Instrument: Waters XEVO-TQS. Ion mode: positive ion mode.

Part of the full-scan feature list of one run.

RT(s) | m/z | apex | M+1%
286 | 760.747 | 1.2e7 | -
286 | 800.431 | 9.9e6 | -
287 | 181.303 | 2.2e7 | -
287 | 128.741 | 1.4e7 | -
287 | 334.756 | 1.2e7 | -
287 | 401.971 | 1.1e7 | -
288 | 129.061 | 1.4e7 | -
288 | 460.095 | 1.1e7 | -
288 | 348.967 | 1.1e7 | -
289 | 128.805 | 1.6e7 | -
289 | 128.997 | 1.5e7 | -
289 | 251.085 | 1.1e7 | -
289 | 401.907 | 9.9e6 | -
290 | 251.021 | 1.1e7 | -
290 | 610.265 | 1.1e7 | -
290 | 250.701 | 1.1e7 | -
292 | 516.618 | 1.1e7 | -
292 | 833.330 | 1.1e7 | -
292 | 387.760 | 1.0e7 | -
293 | 362.858 | 1.1e7 | -
293 | 388.656 | 1.0e7 | -
293 | 252.813 | 1.0e7 | -
294 | 144.619 | 1.2e7 | -
294 | 534.285 | 1.0e7 | -
295 | 831.538 | 1.3e7 | -
295 | 833.458 | 1.3e7 | -
296 | 542.286 | 1.3e7 | -
296 | 609.753 | 1.3e7 | -
296 | 800.943 | 1.2e7 | -
296 | 349.159 | 1.1e7 | -
297 | 609.817 | 1.4e7 | -
297 | 268.498 | 1.3e7 | -
298 | 609.625 | 1.2e7 | -
298 | 570.515 | 1.2e7 | -
298 | 460.480 | 1.1e7 | -
301 | 145.195 | 1.1e7 | -
303 | 760.939 | 1.2e7 | -
303 | 686.371 | 1.1e7 | -
303 | 610.265 | 1.1e7 | -
305 | 542.158 | 1.3e7 | -
305 | 800.111 | 1.2e7 | -
305 | 534.093 | 1.1e7 | -
307 | 542.030 | 1.3e7 | -
307 | 683.362 | 1.2e7 | -
308 | 760.811 | 1.3e7 | -
308 | 460.223 | 1.1e7 | -
309 | 460.287 | 1.2e7 | -
309 | 833.266 | 1.1e7 | -
310 | 542.478 | 1.2e7 | -
310 | 252.621 | 1.0e7 | -
310 | 161.841 | 1.0e7 | -
313 | 359.146 | 1.2e7 | -
314 | 578.004 | 1.0e7 | -
315 | 800.047 | 1.5e7 | -
315 | 402.419 | 1.3e7 | -
315 | 833.202 | 1.3e7 | -
315 | 800.303 | 1.1e7 | -
316 | 798.895 | 1.9e7 | -
316 | 609.753 | 1.2e7 | -
316 | 388.656 | 1.1e7 | -
316 | 800.175 | 1.1e7 | -
316 | 459.967 | 1.1e7 | -
319 | 761.131 | 1.1e7 | -
320 | 387.760 | 1.2e7 | -
320 | 460.095 | 1.1e7 | -
320 | 460.159 | 1.1e7 | -
321 | 799.471 | 1.5e7 | -
321 | 799.919 | 1.4e7 | -
321 | 760.811 | 1.2e7 | -
321 | 362.794 | 1.1e7 | -
321 | 833.394 | 1.1e7 | -
322 | 402.355 | 1.2e7 | -
322 | 761.195 | 1.2e7 | -
323 | 402.163 | 1.3e7 | -
323 | 578.388 | 1.2e7 | -
324 | 578.068 | 1.3e7 | -
324 | 533.965 | 1.1e7 | -
326 | 799.791 | 1.4e7 | -
326 | 356.457 | 1.3e7 | -
326 | 609.689 | 1.2e7 | -
326 | 516.234 | 1.1e7 | -
327 | 799.855 | 1.5e7 | -
327 | 686.371 | 1.3e7 | -
327 | 542.414 | 1.3e7 | -
327 | 161.841 | 1.2e7 | -
328 | 833.138 | 1.2e7 | -
329 | 542.350 | 1.3e7 | -
329 | 402.035 | 1.3e7 | -
330 | 622.170 | 1.2e7 | -
330 | 144.683 | 1.1e7 | -
333 | 516.490 | 1.1e7 | -
333 | 578.004 | 1.1e7 | -
334 | 402.291 | 1.4e7 | -
334 | 800.559 | 1.1e7 | -
335 | 357.033 | 1.6e7 | -
335 | 578.196 | 1.1e7 | -
335 | 577.876 | 1.1e7 | -
337 | 799.983 | 1.6e7 | -
337 | 542.094 | 1.3e7 | -
339 | 798.639 | 1.9e7 | -
339 | 799.407 | 1.7e7 | -
339 | 356.457 | 1.2e7 | -
340 | 799.215 | 1.7e7 | -
340 | 516.170 | 1.2e7 | -
340 | 800.111 | 1.0e7 | -
341 | 798.703 | 1.7e7 | -
342 | 798.575 | 1.7e7 | -
342 | 162.225 | 1.4e7 | -
343 | 359.018 | 1.7e7 | -
344 | 534.413 | 1.3e7 | -
344 | 833.906 | 1.0e7 | -
345 | 683.362 | 1.1e7 | -
346 | 402.035 | 1.3e7 | -
346 | 402.355 | 1.2e7 | -
346 | 445.885 | 1.2e7 | -
347 | 622.170 | 1.3e7 | -
347 | 542.478 | 1.1e7 | -
348 | 799.151 | 1.6e7 | -
348 | 387.760 | 1.2e7 | -
349 | 799.023 | 1.9e7 | -
349 | 356.713 | 1.5e7 | -
349 | 622.042 | 1.5e7 | -
349 | 359.146 | 1.4e7 | -
349 | 402.227 | 1.3e7 | -
349 | 144.683 | 1.2e7 | -
350 | 356.841 | 1.6e7 | -
350 | 799.663 | 1.5e7 | -
350 | 609.881 | 1.3e7 | -
350 | 401.971 | 1.1e7 | -
350 | 622.234 | 1.1e7 | -
351 | 356.777 | 1.8e7 | -
351 | 610.137 | 1.3e7 | -
355 | 610.265 | 1.4e7 | -
355 | 710.054 | 1.1e7 | -
356 | 402.291 | 1.5e7 | -
356 | 799.599 | 1.4e7 | -
356 | 686.435 | 1.3e7 | -
356 | 609.753 | 1.1e7 | -
357 | 358.697 | 1.9e7 | -
357 | 356.521 | 1.4e7 | -
357 | 609.625 | 1.3e7 | -
358 | 358.377 | 2.0e7 | -
358 | 799.279 | 1.6e7 | -
359 | 145.067 | 1.5e7 | -
359 | 402.035 | 1.3e7 | -
359 | 751.082 | 1.2e7 | -
360 | 357.097 | 1.3e7 | -
360 | 800.111 | 1.3e7 | -
360 | 542.350 | 1.1e7 | -
361 | 358.890 | 2.2e7 | -
361 | 358.633 | 2.1e7 | -
361 | 489.989 | 1.5e7 | -
361 | 179.382 | 1.5e7 | -
361 | 533.901 | 1.3e7 | -
362 | 356.585 | 1.5e7 | -
362 | 610.073 | 1.3e7 | -
363 | 798.959 | 1.9e7 | -
363 | 831.538 | 1.3e7 | -
364 | 358.505 | 2.2e7 | -
364 | 356.457 | 1.4e7 | -
365 | 798.831 | 1.9e7 | -
365 | 798.447 | 1.7e7 | -
365 | 799.791 | 1.5e7 | -
365 | 240.522 | 1.4e7 | -
365 | 402.355 | 1.3e7 | -
365 | 533.773 | 1.1e7 | -
366 | 799.343 | 1.6e7 | -
366 | 761.067 | 1.6e7 | -
366 | 751.018 | 1.3e7 | -
367 | 358.569 | 2.1e7 | -
367 | 358.825 | 2.0e7 | -
367 | 358.441 | 2.0e7 | -
367 | 179.382 | 1.4e7 | -
367 | 831.474 | 1.4e7 | -
367 | 341.925 | 1.2e7 | -
367 | 833.330 | 1.2e7 | -
368 | 270.290 | 1.8e7 | -
368 | 356.649 | 1.7e7 | -
368 | 610.009 | 1.3e7 | -
369 | 358.953 | 1.9e7 | -
369 | 621.978 | 1.2e7 | -
369 | 490.309 | 1.2e7 | -
370 | 683.362 | 1.6e7 | -
370 | 490.245 | 1.4e7 | -
370 | 388.656 | 1.2e7 | -
371 | 533.965 | 1.3e7 | -
371 | 610.137 | 1.2e7 | -
373 | 798.767 | 1.8e7 | -
373 | 799.535 | 1.5e7 | -
373 | 609.689 | 1.2e7 | -
374 | 799.087 | 1.9e7 | -
374 | 356.969 | 1.5e7 | -
374 | 799.727 | 1.4e7 | -
374 | 761.195 | 1.3e7 | -
374 | 833.522 | 1.2e7 | -
375 | 268.370 | 1.8e7 | -
375 | 610.201 | 1.2e7 | -
375 | 490.117 | 1.1e7 | -
377 | 760.427 | 2.0e7 | -
377 | 750.890 | 1.4e7 | -
377 | 750.826 | 1.4e7 | -
378 | 833.586 | 1.3e7 | -
379 | 833.138 | 1.4e7 | -
379 | 161.713 | 1.3e7 | -
379 | 534.413 | 1.3e7 | -
380 | 833.074 | 1.6e7 | -
380 | 832.626 | 1.6e7 | -
380 | 833.202 | 1.5e7 | -
380 | 799.855 | 1.5e7 | -
380 | 833.010 | 1.4e7 | -
380 | 490.053 | 1.4e7 | -
380 | 833.394 | 1.3e7 | -
380 | 489.861 | 1.3e7 | -
380 | 833.906 | 1.1e7 | -
381 | 831.538 | 1.6e7 | -
381 | 144.811 | 1.1e7 | -
382 | 402.035 | 1.4e7 | -
382 | 489.989 | 1.3e7 | -
382 | 401.907 | 1.2e7 | -
382 | 622.426 | 1.1e7 | -
383 | 798.383 | 1.5e7 | -
383 | 533.901 | 1.4e7 | -
383 | 750.762 | 1.4e7 | -
384 | 686.307 | 1.7e7 | -
384 | 683.362 | 1.4e7 | -
384 | 577.812 | 1.3e7 | -
384 | 799.919 | 1.2e7 | -
385 | 358.761 | 2.0e7 | -
385 | 609.625 | 1.2e7 | -
385 | 445.949 | 1.2e7 | -
386 | 686.371 | 1.5e7 | -
386 | 487.813 | 1.4e7 | -
386 | 622.298 | 1.3e7 | -
387 | 489.925 | 1.3e7 | -
388 | 685.347 | 2.1e7 | -
388 | 760.747 | 1.7e7 | -
388 | 760.939 | 1.6e7 | -
388 | 578.388 | 1.3e7 | -
389 | 760.555 | 1.6e7 | -
389 | 357.097 | 1.3e7 | -
391 | 760.683 | 1.8e7 | -
391 | 610.137 | 1.3e7 | -
392 | 686.179 | 1.8e7 | -
393 | 267.410 | 2.1e7 | -
393 | 534.413 | 1.3e7 | -
393 | 833.074 | 1.3e7 | -
393 | 833.650 | 1.2e7 | -
394 | 359.082 | 1.6e7 | -
394 | 610.201 | 1.3e7 | -
394 | 239.818 | 1.2e7 | -
395 | 761.131 | 1.4e7 | -
395 | 533.837 | 1.4e7 | -
395 | 387.760 | 1.2e7 | -
395 | 401.971 | 1.2e7 | -
396 | 833.010 | 1.5e7 | -
396 | 833.138 | 1.4e7 | -
396 | 833.842 | 1.4e7 | -
396 | 831.474 | 1.1e7 | -
397 | 760.619 | 1.8e7 | -
397 | 798.511 | 1.7e7 | -
397 | 144.939 | 1.4e7 | -
397 | 710.118 | 1.2e7 | -
398 | 760.811 | 1.7e7 | -
398 | 686.435 | 1.4e7 | -
399 | 761.195 | 1.3e7 | -
399 | 609.753 | 1.2e7 | -
400 | 339.621 | 1.2e7 | -
401 | 357.033 | 1.3e7 | -
401 | 798.319 | 1.3e7 | -
402 | 179.318 | 2.6e7 | -
402 | 269.458 | 2.6e7 | -
402 | 402.291 | 1.4e7 | -
403 | 760.491 | 2.0e7 | -
403 | 356.905 | 1.6e7 | -
403 | 341.349 | 1.3e7 | -
403 | 666.080 | 1.2e7 | -
403 | 609.817 | 1.2e7 | -
404 | 686.243 | 1.8e7 | -
404 | 760.875 | 1.7e7 | -
404 | 761.003 | 1.6e7 | -
404 | 666.272 | 1.4e7 | -
405 | 761.259 | 1.2e7 | -
406 | 402.227 | 1.6e7 | -
406 | 356.585 | 1.4e7 | -
406 | 239.818 | 1.3e7 | -
407 | 252.429 | 1.3e7 | -
409 | 610.009 | 1.4e7 | -
410 | 358.313 | 1.6e7 | -
413 | 357.033 | 1.3e7 | -
413 | 799.471 | 1.2e7 | -
414 | 578.452 | 1.3e7 | -
414 | 751.146 | 1.3e7 | -
414 | 578.516 | 1.2e7 | -
415 | 269.394 | 1.8e7 | -
417 | 489.797 | 1.3e7 | -
418 | 402.163 | 1.4e7 | -
419 | 710.182 | 1.4e7 | -
420 | 490.373 | 1.5e7 | -
420 | 666.144 | 1.4e7 | -
421 | 268.434 | 1.4e7 | -
421 | 402.099 | 1.4e7 | -
422 | 388.592 | 1.4e7 | -
422 | 446.077 | 1.3e7 | -
422 | 339.493 | 1.3e7 | -
422 | 686.499 | 1.2e7 | -
423 | 757.355 | 1.6e7 | -
424 | 118.177 | 1.4e7 | -
424 | 666.016 | 1.3e7 | -
424 | 357.033 | 1.2e7 | -
424 | 515.914 | 1.1e7 | -
425 | 710.246 | 1.3e7 | -
425 | 831.730 | 1.2e7 | -
427 | 534.477 | 1.3e7 | -
428 | 343.782 | 1.4e7 | -
428 | 179.382 | 1.4e7 | -
428 | 161.584 | 1.3e7 | -
428 | 240.522 | 1.2e7 | -
429 | 356.521 | 1.2e7 | -
430 | 178.550 | 2.2e7 | -
431 | 751.082 | 1.6e7 | -
431 | 445.949 | 1.4e7 | -
432 | 750.570 | 1.3e7 | -
433 | 402.291 | 1.6e7 | -
433 | 402.035 | 1.3e7 | -
433 | 402.355 | 1.2e7 | -
434 | 359.082 | 1.3e7 | -
435 | 401.971 | 1.2e7 | -
437 | 162.225 | 1.7e7 | -
438 | 751.018 | 1.8e7 | -
439 | 798.895 | 1.1e7 | -
441 | 798.319 | 1.2e7 | -
442 | 161.584 | 1.5e7 | -
443 | 666.208 | 1.5e7 | -
443 | 388.592 | 1.4e7 | -
446 | 343.654 | 1.3e7 | -
446 | 446.077 | 1.2e7 | -
447 | 750.826 | 1.6e7 | -
447 | 446.205 | 1.4e7 | -
447 | 751.274 | 1.3e7 | -
447 | 339.365 | 1.3e7 | -
447 | 268.434 | 1.2e7 | -
448 | 235.912 | 1.2e7 | -
448 | 686.307 | 1.2e7 | -
449 | 250.445 | 2.4e7 | -
449 | 118.305 | 1.6e7 | -
449 | 253.261 | 1.5e7 | -
449 | 326.369 | 1.1e7 | -
450 | 339.429 | 1.4e7 | -
450 | 750.570 | 1.4e7 | -
450 | 446.013 | 1.3e7 | -
450 | 761.003 | 1.3e7 | -
450 | 709.862 | 1.2e7 | -
450 | 754.026 | 1.1e7 | -
451 | 445.885 | 1.1e7 | -
451 | 751.338 | 1.1e7 | -
452 | 150.060 | 1.4e7 | -
453 | 340.069 | 1.5e7 | -
453 | 798.319 | 1.2e7 | -
454 | 750.762 | 1.6e7 | -
454 | 145.131 | 1.5e7 | -
454 | 358.313 | 1.3e7 | -
454 | 344.038 | 1.2e7 | -
454 | 235.720 | 1.2e7 | -
455 | 181.111 | 1.6e7 | -
455 | 326.433 | 1.4e7 | -
455 | 798.511 | 1.2e7 | -
456 | 180.983 | 1.7e7 | -
456 | 180.791 | 1.5e7 | -
456 | 358.569 | 1.4e7 | -
456 | 343.910 | 1.3e7 | -
456 | 269.394 | 1.3e7 | -
456 | 161.584 | 1.1e7 | -
456 | 513.737 | 1.1e7 | -
456 | 342.181 | 1.1e7 | -
457 | 178.614 | 2.2e7 | -
457 | 339.941 | 1.9e7 | -
457 | 339.621 | 1.7e7 | -
457 | 666.400 | 1.4e7 | -
457 | 401.971 | 1.4e7 | -
458 | 118.177 | 2.1e7 | -
458 | 180.727 | 1.5e7 | -
458 | 181.239 | 1.5e7 | -
458 | 402.163 | 1.4e7 | -
458 | 710.374 | 1.3e7 | -
458 | 343.846 | 1.3e7 | -
458 | 358.697 | 1.3e7 | -
458 | 343.590 | 1.1e7 | -
458 | 445.821 | 1.1e7 | -
459 | 534.349 | 1.8e7 | -
459 | 339.493 | 1.6e7 | -
460 | 181.047 | 1.7e7 | -
460 | 710.054 | 1.6e7 | -
460 | 180.919 | 1.6e7 | -
460 | 145.067 | 1.5e7 | -
460 | 180.855 | 1.5e7 | -
461 | 178.678 | 2.5e7 | -
461 | 179.318 | 1.9e7 | -
461 | 178.550 | 1.8e7 | -
461 | 577.748 | 1.4e7 | -
461 | 446.269 | 1.4e7 | -
